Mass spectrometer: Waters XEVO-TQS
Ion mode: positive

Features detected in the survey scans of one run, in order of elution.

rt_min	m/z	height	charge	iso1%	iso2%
19.52	354.856	2.2e6	-	-	-
19.52	180.890	2.2e6	-	-	-
19.52	577.850	2.0e6	-	-	-
19.53	280.226	2.4e6	-	-	-
19.55	142.935	2.6e6	-	-	-
19.55	151.640	2.5e6	-	-	-
19.55	133.143	2.2e6	-	-	-
19.55	83.027	2.1e6	-	-	-
19.57	110.933	3.1e6	-	-	-
19.57	88.915	2.0e6	-	-	-
19.58	564.857	2.3e6	-	-	-
19.58	143.127	2.1e6	-	-	-
19.58	135.895	2.0e6	-	-	-
19.58	142.551	1.9e6	-	-	-
19.60	55.760	4.0e6	-	-	-
19.60	125.270	2.0e6	-	-	-
19.60	142.999	2.0e6	-	-	-
19.62	563.641	2.8e6	-	-	-
19.62	144.984	2.3e6	-	-	-
19.62	144.536	2.0e6	-	-	-
19.63	153.048	5.9e6	-	-	-
19.63	153.112	4.9e6	-	-	-
19.63	177.050	2.6e6	-	-	-
19.63	154.904	2.1e6	-	-	-
19.65	427.310	2.9e6	-	-	-
19.65	142.615	2.2e6	-	-	-
19.67	155.032	2.7e6	-	-	-
19.67	116.565	2.6e6	-	-	-
19.67	151.512	2.1e6	-	-	-
19.70	167.257	2.6e6	-	-	-
19.70	133.079	1.9e6	-	-	-
19.73	83.859	2.0e6	-	-	-
19.75	110.549	2.1e6	-	-	-
19.75	181.082	2.1e6	-	-	-
19.77	123.030	2.2e6	-	-	-
19.80	426.862	3.0e6	-	-	-
19.80	167.129	2.0e6	-	-	-
19.82	279.650	2.9e6	-	-	-
19.87	84.115	2.3e6	-	-	-
